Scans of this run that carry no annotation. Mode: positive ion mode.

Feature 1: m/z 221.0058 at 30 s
m/z	Relative
161.0025	1.00
221.0059	0.95
205.9824	0.19
159.0068	0.11
61.0111	0.05
79.0215	0.03
160.9520	0.03
184.0184	0.03
145.9788	0.02
142.9912	0.02

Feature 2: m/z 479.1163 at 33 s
m/z	Relative
272.1646	1.00
274.1801	0.25
479.1161	0.05
165.0910	0.03
244.1335	0.03
192.1018	0.02

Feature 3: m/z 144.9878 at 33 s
m/z	Relative
62.0189	1.00
79.0214	0.62
114.9862	0.55
134.9198	0.41
123.9915	0.38
61.0111	0.08
90.9477	0.07
116.9092	0.05
63.9981	0.05
105.9808	0.04
72.9374	0.03
71.9296	0.03
137.9433	0.02
135.9286	0.02
70.9582	0.02

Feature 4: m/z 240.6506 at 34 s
m/z	Relative
180.9842	1.00
84.9598	0.82
162.9737	0.47
206.1176	0.46
165.0910	0.39
110.0965	0.14
102.9703	0.14
150.0676	0.13
207.1210	0.10
198.9947	0.07
166.0945	0.07
120.9808	0.05
204.0004	0.05
105.0700	0.03
133.0648	0.03
151.0709	0.02

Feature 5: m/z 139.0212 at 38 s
m/z	Relative
116.0053	1.00
107.0000	0.46
118.0016	0.25
86.0037	0.21
88.0001	0.14
108.9962	0.14
125.0106	0.08
76.9985	0.07
95.0089	0.06
117.0029	0.05
97.0052	0.05
121.0397	0.04
109.0158	0.04
78.9948	0.04
79.0215	0.04
97.9945	0.04
87.0015	0.04
109.9925	0.04

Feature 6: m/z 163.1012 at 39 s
m/z	Relative
84.9598	1.00
102.9703	0.25
120.9809	0.13
56.9653	0.03
119.0493	0.03
152.9894	0.02
107.0492	0.02

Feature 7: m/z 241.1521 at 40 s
m/z	Relative
180.9842	1.00
84.9598	0.86
162.9737	0.43
206.1176	0.24
165.0911	0.23
207.1210	0.19
102.9703	0.16
166.0945	0.13
150.0676	0.08
110.0965	0.08
198.9947	0.06
120.9808	0.05
204.0003	0.04
151.0709	0.04
241.1527	0.03
111.0998	0.03
208.1237	0.03
105.0700	0.02

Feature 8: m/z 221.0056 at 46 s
m/z	Relative
161.0023	1.00
221.0058	0.95
159.0067	0.19
205.9821	0.17
61.0110	0.06
202.9947	0.04
90.9766	0.04
160.9518	0.04
142.9918	0.03
79.0212	0.02

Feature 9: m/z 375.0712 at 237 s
m/z	Relative
333.0604	1.00
375.0709	0.51
318.0372	0.10

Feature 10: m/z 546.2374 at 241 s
m/z	Relative
255.0539	1.00
273.0643	0.23
177.0550	0.17
237.0437	0.12
335.1163	0.10
178.0578	0.08
145.0288	0.05
223.0270	0.05
211.0639	0.04
448.1638	0.04
212.9136	0.04
149.0865	0.04
472.5496	0.03

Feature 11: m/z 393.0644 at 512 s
m/z	Relative
383.0800	1.00
365.0695	0.51
221.0125	0.24
323.0595	0.09
219.0334	0.09
347.0612	0.09
203.0016	0.08
243.0319	0.05
272.2928	0.04
328.1684	0.04
228.7565	0.03

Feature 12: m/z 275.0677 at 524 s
m/z	Relative
186.0668	1.00
232.0728	0.51
260.0685	0.51
177.0548	0.29
179.0370	0.24
153.0771	0.21
87.9094	0.18

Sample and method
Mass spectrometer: Q Exactive
Study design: A library of natural product samples arranged in multi-well plates was profiled by LC-MS/MS in positive mode on a Q Exactive for GNPS spectral library building. No treatment comparison is designed.
Preparation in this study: Natural product library plates analysed by LC-MS/MS, Q Exactive, positive ionisation mode.
Material: natural product library plate
Method: Q Exactive, positive mode
Data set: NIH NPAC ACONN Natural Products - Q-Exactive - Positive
